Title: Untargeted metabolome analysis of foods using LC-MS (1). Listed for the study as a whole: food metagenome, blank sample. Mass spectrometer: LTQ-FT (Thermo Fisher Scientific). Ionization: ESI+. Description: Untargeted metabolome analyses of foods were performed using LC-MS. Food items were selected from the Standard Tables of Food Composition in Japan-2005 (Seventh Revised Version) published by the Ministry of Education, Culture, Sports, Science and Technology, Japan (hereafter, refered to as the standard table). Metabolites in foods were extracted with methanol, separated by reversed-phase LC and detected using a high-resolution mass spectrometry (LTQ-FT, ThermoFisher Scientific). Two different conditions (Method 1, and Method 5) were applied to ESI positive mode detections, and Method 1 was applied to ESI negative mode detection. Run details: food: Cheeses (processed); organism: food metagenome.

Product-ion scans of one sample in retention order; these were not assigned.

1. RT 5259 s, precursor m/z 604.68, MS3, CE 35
x=222.939 y=71 / x=240.932 y=48 / x=247.223 y=74 / x=248.639 y=79 / x=264.191 y=76 / x=266.456 y=100 / x=322.330 y=60 / x=337.322 y=75 / x=339.294 y=38 / x=340.514 y=49

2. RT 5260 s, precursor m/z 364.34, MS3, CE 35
x=266.310 y=100

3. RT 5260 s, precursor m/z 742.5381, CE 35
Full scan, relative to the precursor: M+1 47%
x=601.562 y=59 / x=602.605 y=100

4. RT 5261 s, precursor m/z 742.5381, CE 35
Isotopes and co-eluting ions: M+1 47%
x=601.688 y=3 / x=603.490 y=100

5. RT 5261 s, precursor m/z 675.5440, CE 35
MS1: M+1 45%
x=349.211 y=8 / x=457.014 y=4 / x=602.371 y=12 / x=606.340 y=4 / x=657.475 y=100

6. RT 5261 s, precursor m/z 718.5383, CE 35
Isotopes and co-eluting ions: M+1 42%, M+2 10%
x=575.821 y=4 / x=577.014 y=43 / x=577.705 y=100

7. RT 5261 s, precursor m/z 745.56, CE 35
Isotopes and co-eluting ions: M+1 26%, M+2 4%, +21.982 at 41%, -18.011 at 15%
x=603.693 y=18 / x=604.616 y=100

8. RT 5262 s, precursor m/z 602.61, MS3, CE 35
x=193.161 y=35 / x=245.359 y=41 / x=263.343 y=50 / x=264.350 y=72 / x=265.204 y=92 / x=266.054 y=100 / x=319.321 y=42 / x=320.261 y=90 / x=510.474 y=56 / x=528.644 y=34

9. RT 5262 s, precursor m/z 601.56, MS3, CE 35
x=185.326 y=15 / x=189.433 y=48 / x=227.285 y=32 / x=245.137 y=47 / x=247.323 y=19 / x=265.452 y=100 / x=321.344 y=15 / x=411.534 y=70

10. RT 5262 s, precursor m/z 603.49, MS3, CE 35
x=199.132 y=20 / x=247.203 y=36 / x=265.242 y=100 / x=266.177 y=17 / x=267.264 y=14 / x=274.411 y=22 / x=319.330 y=18 / x=339.408 y=55 / x=447.805 y=15 / x=529.623 y=40

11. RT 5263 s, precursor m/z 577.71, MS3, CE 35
x=191.591 y=10 / x=220.831 y=11 / x=237.318 y=41 / x=239.137 y=25 / x=247.231 y=8 / x=264.362 y=8 / x=265.388 y=100 / x=267.451 y=13 / x=321.353 y=18 / x=503.677 y=20

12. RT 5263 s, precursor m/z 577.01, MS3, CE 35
x=165.237 y=19 / x=176.896 y=13 / x=209.163 y=16 / x=223.406 y=44 / x=237.337 y=31 / x=239.210 y=47 / x=265.256 y=100 / x=297.099 y=15 / x=322.946 y=17 / x=503.587 y=38
